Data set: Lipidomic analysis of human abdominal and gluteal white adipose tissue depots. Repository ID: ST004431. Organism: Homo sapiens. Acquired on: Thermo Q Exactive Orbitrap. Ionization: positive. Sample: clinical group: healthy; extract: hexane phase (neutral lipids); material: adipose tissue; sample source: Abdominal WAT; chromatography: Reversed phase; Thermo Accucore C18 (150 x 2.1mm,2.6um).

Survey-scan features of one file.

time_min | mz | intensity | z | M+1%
15.39 | 909.719 | 2.0e5 | - | -
15.39 | 783.613 | 1.5e5 | - | -
15.39 | 1077.834 | 1.5e5 | - | -
15.39 | 259.133 | 1.5e5 | - | -
15.39 | 417.347 | 1.1e5 | - | -
15.39 | 500.396 | 1.1e5 | - | -
15.39 | 265.217 | 1.1e5 | - | -
15.39 | 873.778 | 1.0e5 | - | -
15.39 | 288.254 | 9.5e4 | - | -
15.43 | 807.592 | 6.3e5 | 1 | 50
15.43 | 815.619 | 1.6e5 | - | -
15.43 | 370.296 | 1.4e5 | - | -
15.43 | 755.657 | 1.3e5 | - | -
15.43 | 651.868 | 1.2e5 | - | -
15.43 | 388.343 | 1.0e5 | - | -
15.43 | 906.847 | 1.0e5 | - | -
15.48 | 717.545 | 2.8e5 | - | -
15.48 | 768.672 | 2.5e5 | 1 | 59
15.48 | 299.111 | 2.3e5 | - | -
15.48 | 773.626 | 2.0e5 | - | -
15.48 | 911.732 | 1.4e5 | - | -
15.48 | 268.212 | 1.2e5 | - | -
15.48 | 285.207 | 1.1e5 | - | -
15.53 | 670.600 | 1.7e6 | 1 | 44
15.53 | 701.571 | 1.3e6 | 1 | 45
15.53 | 891.707 | 1.0e6 | 1 | 59
15.53 | 836.681 | 1.7e5 | - | -
15.57 | 675.555 | 1.0e6 | 1 | 45
15.57 | 677.514 | 8.1e5 | - | -
15.57 | 782.582 | 5.4e5 | 1 | 40
15.57 | 691.530 | 2.1e5 | - | -
15.57 | 551.505 | 1.6e5 | - | -
15.57 | 909.794 | 1.4e5 | - | -
15.57 | 354.895 | 1.3e5 | - | -
15.57 | 478.845 | 1.2e5 | - | -
15.62 | 648.631 | 9.3e5 | 1 | 45
15.62 | 784.646 | 5.8e5 | 1 | 57
15.62 | 789.602 | 4.4e5 | 1 | 50
15.62 | 379.917 | 2.8e5 | - | -
15.62 | 556.861 | 2.6e5 | - | -
15.62 | 410.857 | 1.7e5 | - | -
15.62 | 422.883 | 1.5e5 | - | -
15.62 | 822.719 | 1.4e5 | - | -
15.62 | 907.679 | 1.4e5 | - | -
15.62 | 326.233 | 9.9e4 | - | -
15.66 | 622.615 | 6.5e5 | 1 | 46
15.66 | 644.597 | 5.1e5 | - | -
15.66 | 447.905 | 4.1e5 | - | -
15.66 | 269.227 | 3.3e5 | - | -
15.66 | 515.893 | 2.4e5 | - | -
15.66 | 853.691 | 1.5e5 | - | -
15.66 | 827.676 | 1.1e5 | - | -
15.71 | 833.608 | 3.2e5 | 1 | 60
15.71 | 853.731 | 1.5e5 | - | -
15.71 | 464.896 | 9.9e4 | - | -
15.71 | 505.391 | 9.6e4 | - | -
15.71 | 686.441 | 9.4e4 | - | -
15.75 | 727.587 | 1.4e6 | 1 | 52
15.75 | 817.634 | 1.2e6 | 1 | 55
15.75 | 536.439 | 1.2e6 | 1 | 47
15.75 | 743.561 | 3.0e5 | 1 | 47
15.75 | 425.136 | 2.2e5 | - | -
15.75 | 425.216 | 2.1e5 | - | -
15.75 | 505.865 | 1.9e5 | - | -
15.75 | 302.145 | 1.7e5 | - | -
15.75 | 336.129 | 1.6e5 | - | -
15.75 | 569.435 | 1.2e5 | - | -
15.80 | 810.663 | 4.3e5 | - | -
15.80 | 815.619 | 3.0e5 | - | -
15.80 | 349.061 | 1.0e5 | - | -
15.80 | 559.519 | 1.0e5 | - | -
15.84 | 703.576 | 1.6e5 | - | -
15.93 | 362.927 | 7.8e5 | - | -
15.93 | 779.618 | 3.5e5 | 1 | 44
15.98 | 810.719 | 9.6e5 | 1 | 50
15.98 | 815.672 | 8.2e5 | 1 | 52
15.98 | 753.602 | 7.6e5 | 1 | 51
15.98 | 642.618 | 6.6e5 | - | -
15.98 | 844.707 | 4.8e5 | - | -
15.98 | 769.577 | 1.8e5 | - | -
16.02 | 913.772 | 4.5e5 | - | -
16.02 | 943.737 | 2.2e5 | 1 | 61
16.02 | 493.123 | 1.4e5 | - | -
16.07 | 748.646 | 1.5e6 | 1 | 53
16.07 | 980.280 | 1.5e6 | 1 | 81
16.07 | 493.426 | 7.5e5 | - | -
16.07 | 721.611 | 4.7e5 | - | -
16.07 | 782.685 | 3.0e5 | - | -
16.07 | 822.719 | 2.1e5 | - | -
16.07 | 785.629 | 1.7e5 | - | -
16.11 | 886.751 | 1.3e6 | 1 | 70
16.11 | 740.668 | 9.4e5 | 1 | 31
16.11 | 521.458 | 5.3e5 | 1 | 33
16.11 | 812.733 | 5.1e5 | 1 | 48
16.11 | 773.546 | 3.6e5 | 1 | 68
16.11 | 874.750 | 2.6e5 | - | -
16.11 | 800.564 | 2.5e5 | - | -
16.11 | 879.706 | 2.2e5 | - | -
16.11 | 938.787 | 1.7e5 | - | -
16.11 | 379.253 | 1.3e5 | - | -
16.15 | 467.410 | 1.3e6 | 1 | 39
16.15 | 774.661 | 6.8e5 | - | -
16.15 | 754.655 | 3.2e5 | 1 | 65
16.20 | 439.379 | 1.2e6 | 1 | 27
16.20 | 932.792 | 8.0e5 | 1 | 67
16.20 | 883.680 | 6.8e5 | 1 | 64
16.20 | 519.442 | 6.6e5 | - | -
16.20 | 495.442 | 4.7e5 | - | -
16.20 | 890.726 | 4.4e5 | - | -
16.20 | 465.395 | 4.2e5 | - | -
16.20 | 801.681 | 3.8e5 | - | -
16.20 | 848.736 | 2.9e5 | 1 | 50
16.20 | 937.752 | 2.6e5 | - | -
16.20 | 747.530 | 1.9e5 | - | -
16.20 | 877.577 | 1.9e5 | - | -
16.20 | 396.368 | 1.8e5 | - | -
16.24 | 759.580 | 1.2e6 | - | -
16.24 | 835.606 | 3.6e5 | - | -
16.24 | 283.264 | 2.3e5 | - | -
16.29 | 843.649 | 6.4e5 | 1 | 60
16.29 | 636.630 | 4.8e5 | - | -
16.29 | 736.593 | 4.8e5 | 1 | 62
16.29 | 857.664 | 4.7e5 | 1 | 53
16.29 | 777.601 | 4.7e5 | - | -
16.29 | 935.711 | 4.5e5 | 1 | 70
16.29 | 808.703 | 4.1e5 | 1 | 55
16.29 | 491.411 | 3.2e5 | - | -
16.29 | 547.473 | 2.6e5 | - | -
16.29 | 826.581 | 2.6e5 | - | -
16.33 | 906.776 | 1.7e6 | 1 | 62
16.33 | 824.677 | 1.0e6 | 1 | 51
16.33 | 911.735 | 4.5e5 | 1 | 46
16.33 | 388.343 | 1.3e5 | - | -
16.38 | 909.695 | 1.0e6 | 1 | 54
16.38 | 411.348 | 5.7e5 | - | -
16.38 | 760.581 | 3.8e5 | - | -
16.38 | 737.581 | 3.6e5 | - | -
16.38 | 880.759 | 3.1e5 | - | -
16.38 | 370.129 | 1.4e5 | - | -
16.42 | 437.363 | 8.9e5 | 1 | 27
16.42 | 780.672 | 8.6e5 | 1 | 47
16.42 | 710.696 | 4.6e5 | 1 | 46
16.42 | 463.379 | 4.2e5 | - | -
16.42 | 775.666 | 3.9e5 | - | -
16.42 | 710.683 | 3.8e5 | - | -
16.42 | 710.714 | 1.5e5 | - | -
16.47 | 803.617 | 1.0e6 | 1 | 53
16.47 | 806.687 | 8.0e5 | 1 | 47
16.47 | 826.693 | 5.4e5 | - | -
16.47 | 881.762 | 3.6e5 | 1 | 57
16.47 | 940.798 | 3.3e5 | 1 | 59
16.47 | 294.940 | 3.3e5 | - | -
16.47 | 819.593 | 2.8e5 | - | -
16.47 | 945.753 | 2.7e5 | - | -
16.47 | 331.003 | 2.3e5 | - | -
16.51 | 423.200 | 3.7e5 | - | -
16.51 | 788.753 | 3.6e5 | - | -
16.51 | 861.622 | 3.3e5 | - | -
16.51 | 788.617 | 2.9e5 | - | -
16.51 | 819.726 | 2.3e5 | - | -
16.51 | 824.733 | 2.1e5 | - | -
16.51 | 930.772 | 1.6e5 | - | -
16.56 | 855.706 | 4.7e5 | - | -
16.56 | 523.473 | 4.4e5 | - | -
16.56 | 852.597 | 2.3e5 | - | -
16.56 | 618.350 | 1.8e5 | - | -
16.56 | 300.896 | 1.5e5 | - | -
16.60 | 656.633 | 7.0e5 | 1 | 56
16.60 | 855.745 | 3.2e5 | 1 | 78
16.60 | 634.878 | 2.3e5 | - | -
16.65 | 843.730 | 1.3e6 | 1 | 28
16.65 | 832.703 | 8.1e5 | 1 | 55
16.65 | 765.606 | 2.6e5 | - | -
16.65 | 887.638 | 2.5e5 | - | -
16.65 | 930.816 | 2.3e5 | - | -
16.65 | 277.217 | 1.8e5 | - | -
16.65 | 311.930 | 1.8e5 | - | -
16.69 | 869.665 | 7.6e5 | 1 | 62
16.69 | 833.607 | 4.7e5 | - | -
16.69 | 566.890 | 3.7e5 | - | -
16.69 | 811.644 | 2.7e5 | - | -
16.69 | 885.642 | 2.3e5 | - | -
16.69 | 804.672 | 2.2e5 | - | -
16.69 | 702.865 | 1.8e5 | - | -
16.69 | 273.185 | 1.4e5 | - | -
16.74 | 817.634 | 1.8e6 | 1 | 59
16.74 | 876.766 | 9.5e5 | 1 | 52
16.74 | 881.722 | 7.3e5 | 1 | 63
16.74 | 902.782 | 6.0e5 | 1 | 62
16.74 | 916.742 | 5.4e5 | 1 | 68
16.74 | 907.737 | 3.3e5 | 1 | 74
16.74 | 540.470 | 2.8e5 | - | -
16.74 | 837.663 | 2.6e5 | - | -
16.74 | 891.730 | 2.4e5 | - | -
16.74 | 895.683 | 2.2e5 | - | -
16.74 | 708.515 | 1.7e5 | - | -
16.74 | 474.380 | 1.4e5 | - | -
16.74 | 267.172 | 1.3e5 | - | -
16.78 | 745.576 | 1.1e6 | 1 | 47
16.78 | 488.874 | 3.4e5 | - | -
16.83 | 327.079 | 8.2e5 | - | -
16.83 | 313.144 | 7.8e5 | - | -
16.83 | 797.608 | 6.6e5 | 1 | 47
16.83 | 719.560 | 6.1e5 | 1 | 57
16.83 | 369.126 | 5.0e5 | - | -
16.83 | 420.886 | 5.0e5 | - | -
16.83 | 251.201 | 3.2e5 | - | -
16.83 | 624.849 | 1.9e5 | - | -
16.83 | 901.809 | 1.8e5 | - | -
16.83 | 537.397 | 1.6e5 | - | -
16.83 | 729.523 | 1.6e5 | - | -
16.83 | 293.196 | 1.4e5 | - | -
16.83 | 493.123 | 1.4e5 | - | -
16.87 | 536.439 | 1.7e6 | 1 | 43
16.87 | 650.646 | 1.1e6 | 1 | 48
16.87 | 430.915 | 9.2e5 | - | -
16.87 | 672.628 | 6.3e5 | - | -
16.87 | 425.216 | 1.6e5 | - | -
16.92 | 1054.299 | 1.6e6 | 1 | 95
16.92 | 771.592 | 9.4e5 | 1 | 47
16.92 | 732.618 | 6.7e5 | - | -
16.92 | 422.883 | 1.6e5 | - | -
16.96 | 329.006 | 7.1e5 | - | -
16.96 | 437.347 | 2.2e5 | - | -
16.96 | 831.649 | 1.8e5 | - | -
16.96 | 521.383 | 1.8e5 | - | -
16.96 | 251.001 | 1.4e5 | - | -
17.01 | 891.731 | 3.0e5 | - | -
17.01 | 410.857 | 1.6e5 | - | -
17.01 | 369.889 | 1.5e5 | - | -
17.01 | 256.962 | 1.3e5 | - | -
17.05 | 807.649 | 1.5e6 | 1 | 56
17.05 | 924.771 | 1.2e6 | - | -
17.05 | 913.669 | 9.5e5 | 1 | 66
17.05 | 885.696 | 7.1e5 | 1 | 51
17.05 | 352.898 | 4.3e5 | - | -
17.05 | 830.689 | 2.1e5 | - | -
17.10 | 861.639 | 1.3e6 | 1 | 61
17.10 | 327.009 | 7.3e5 | - | -
17.10 | 887.654 | 6.9e5 | 1 | 53
17.10 | 498.903 | 5.4e5 | - | -
17.10 | 823.625 | 3.1e5 | 1 | 56
17.10 | 640.588 | 1.4e5 | - | -
17.14 | 942.756 | 7.0e5 | 1 | 59
17.14 | 833.664 | 5.0e5 | 1 | 60
17.14 | 286.238 | 4.0e5 | - | -
17.14 | 856.706 | 3.8e5 | - | -
17.14 | 328.082 | 1.9e5 | - | -
17.19 | 937.726 | 1.1e6 | 1 | 65
17.19 | 850.751 | 7.8e5 | 1 | 63
17.19 | 859.679 | 4.7e5 | - | -
17.19 | 908.791 | 4.3e5 | 1 | 61
17.19 | 857.762 | 3.4e5 | - | -
17.19 | 914.729 | 2.6e5 | - | -
17.19 | 343.296 | 2.4e5 | - | -
17.19 | 340.358 | 1.6e5 | - | -
17.23 | 837.621 | 1.0e6 | - | -
17.23 | 769.704 | 3.7e5 | - | -
17.23 | 743.684 | 2.6e5 | - | -
17.23 | 265.180 | 2.0e5 | - | -
17.23 | 372.321 | 1.7e5 | - | -
17.28 | 738.717 | 1.4e6 | 1 | 55
17.28 | 810.716 | 7.1e5 | 1 | 51
17.28 | 942.811 | 6.8e5 | 1 | 83
17.28 | 828.595 | 6.6e5 | - | -
17.28 | 721.637 | 6.4e5 | 1 | 41
17.28 | 801.576 | 5.2e5 | - | -
17.28 | 739.754 | 5.0e5 | - | -
17.28 | 795.724 | 4.2e5 | - | -
17.32 | 549.489 | 1.5e6 | 1 | 35
17.32 | 573.490 | 4.9e5 | - | -
17.32 | 773.667 | 4.5e5 | - | -
17.32 | 814.628 | 4.1e5 | - | -
17.32 | 947.579 | 3.4e5 | - | -
17.32 | 883.778 | 2.4e5 | - | -
17.32 | 948.776 | 2.4e5 | - | -
17.32 | 502.412 | 2.1e5 | - | -
17.32 | 330.264 | 2.0e5 | - | -
17.37 | 863.636 | 1.3e6 | - | -
17.37 | 446.276 | 1.2e6 | - | -
17.37 | 853.609 | 3.4e5 | - | -
17.37 | 931.623 | 3.2e5 | - | -
17.41 | 547.474 | 1.5e6 | 1 | 48
17.41 | 782.688 | 1.3e6 | 1 | 48
17.41 | 712.699 | 1.0e6 | - | -
17.41 | 295.227 | 7.5e5 | - | -
17.41 | 601.521 | 6.0e5 | 1 | 32
17.41 | 545.458 | 5.9e5 | - | -
17.41 | 802.579 | 4.2e5 | - | -
17.41 | 263.238 | 4.1e5 | - | -
17.41 | 934.808 | 3.9e5 | 1 | 93
17.41 | 584.475 | 3.2e5 | - | -
17.41 | 637.307 | 1.9e5 | - | -
17.45 | 930.813 | 9.9e5 | 1 | 53
17.45 | 799.684 | 9.7e5 | - | -
17.45 | 765.775 | 6.1e5 | - | -
17.45 | 474.308 | 4.2e5 | - | -
17.45 | 747.654 | 4.2e5 | - | -
17.45 | 973.596 | 3.8e5 | - | -
17.45 | 847.752 | 3.8e5 | - | -
17.45 | 724.614 | 2.4e5 | - | -
17.50 | 575.505 | 1.4e6 | 1 | 48
17.50 | 852.764 | 1.0e6 | 1 | 46
17.50 | 805.635 | 7.6e5 | - | -
17.50 | 854.610 | 7.3e5 | 1 | 48
17.50 | 932.831 | 6.6e5 | 1 | 84
17.50 | 279.233 | 5.6e5 | - | -
17.50 | 599.505 | 4.4e5 | - | -
17.50 | 900.804 | 4.0e5 | - | -
17.50 | 840.642 | 3.7e5 | - | -
17.50 | 905.609 | 3.6e5 | - | -
17.50 | 750.628 | 2.4e5 | - | -
17.50 | 765.362 | 2.1e5 | - | -
17.54 | 827.591 | 5.2e5 | - | -
17.54 | 968.775 | 4.1e5 | - | -
17.54 | 936.769 | 2.9e5 | - | -
17.54 | 600.469 | 2.5e5 | - | -
17.58 | 880.794 | 1.0e6 | 1 | 65
17.58 | 879.622 | 4.2e5 | - | -
17.58 | 816.835 | 4.2e5 | - | -
17.58 | 551.504 | 4.1e5 | - | -
17.58 | 281.248 | 3.2e5 | - | -
17.58 | 586.542 | 2.1e5 | - | -
17.63 | 863.693 | 1.6e6 | - | -
17.63 | 864.698 | 1.4e6 | 1 | 36
17.63 | 829.713 | 1.3e6 | - | -
17.63 | 816.773 | 1.1e6 | 1 | 61
17.63 | 909.752 | 1.1e6 | - | -
17.63 | 312.363 | 5.8e5 | - | -
17.63 | 908.751 | 4.8e5 | - | -
17.63 | 795.713 | 4.8e5 | - | -
17.63 | 748.653 | 3.3e5 | - | -
17.63 | 957.639 | 3.1e5 | - | -
17.63 | 907.641 | 2.3e5 | - | -
17.67 | 517.429 | 8.2e5 | 1 | 41
17.67 | 584.527 | 2.8e5 | - | -
17.67 | 710.595 | 2.6e5 | - | -
17.72 | 1128.318 | 1.4e6 | 1 | 113
17.72 | 813.627 | 1.1e6 | - | -
17.72 | 283.264 | 2.6e5 | - | -
17.72 | 629.555 | 2.3e5 | - | -
17.72 | 277.129 | 2.0e5 | - | -
17.76 | 913.769 | 8.7e5 | - | -
17.76 | 923.712 | 8.2e5 | - | -
17.76 | 868.653 | 6.2e5 | - | -
17.76 | 311.222 | 4.2e5 | - | -
17.76 | 887.653 | 2.9e5 | - | -
17.80 | 825.697 | 2.4e5 | - | -
17.80 | 932.657 | 2.2e5 | - | -
17.80 | 365.106 | 2.1e5 | - | -
17.80 | 702.866 | 2.0e5 | - | -
17.80 | 674.411 | 1.9e5 | - | -
17.84 | 894.683 | 7.0e5 | - | -
17.84 | 861.642 | 6.3e5 | - | -
17.84 | 624.239 | 2.9e5 | - | -
17.84 | 641.467 | 2.8e5 | - | -
17.84 | 786.661 | 2.7e5 | - | -
17.84 | 331.003 | 2.5e5 | - | -
17.84 | 685.494 | 2.1e5 | - | -
17.84 | 314.147 | 1.9e5 | - | -
17.89 | 897.694 | 1.2e6 | 1 | 75
17.89 | 891.708 | 4.1e5 | - | -
17.89 | 913.670 | 3.5e5 | - | -
17.89 | 507.442 | 2.9e5 | - | -
17.89 | 943.763 | 2.5e5 | - | -
17.89 | 453.326 | 2.3e5 | - | -
17.89 | 343.132 | 2.1e5 | - | -
17.89 | 614.486 | 2.0e5 | - | -
17.89 | 822.715 | 1.6e5 | - | -
17.93 | 944.828 | 1.8e6 | 1 | 55
17.93 | 825.640 | 1.3e6 | 1 | 54
17.93 | 949.727 | 8.2e5 | 1 | 65
17.93 | 967.700 | 5.4e5 | 1 | 65
17.93 | 752.749 | 4.2e5 | - | -
17.93 | 847.758 | 3.7e5 | - | -
17.93 | 778.768 | 3.1e5 | - | -
17.93 | 479.410 | 2.6e5 | - | -
17.93 | 380.338 | 2.3e5 | - | -
17.93 | 384.208 | 2.3e5 | - | -
17.93 | 291.254 | 2.2e5 | - | -
17.93 | 637.308 | 1.6e5 | - | -
17.98 | 948.855 | 4.4e5 | - | -
17.98 | 481.426 | 3.7e5 | - | -
17.98 | 509.458 | 3.1e5 | - | -
17.98 | 634.878 | 2.4e5 | - | -
17.98 | 301.142 | 2.3e5 | - | -
17.98 | 537.537 | 2.0e5 | - | -
17.98 | 877.726 | 1.9e5 | - | -
18.02 | 799.625 | 1.7e6 | 1 | 51
18.02 | 880.740 | 1.3e6 | - | -
18.02 | 747.592 | 8.6e5 | 1 | 47
18.02 | 776.752 | 8.5e5 | 1 | 60
18.02 | 939.742 | 7.1e5 | 1 | 53
18.02 | 453.396 | 3.2e5 | - | -
18.02 | 271.227 | 3.0e5 | - | -
18.02 | 436.344 | 2.9e5 | - | -
18.02 | 447.905 | 2.5e5 | - | -
18.02 | 965.702 | 2.3e5 | 1 | 89
18.02 | 379.917 | 2.2e5 | - | -
18.02 | 686.203 | 1.8e5 | - | -
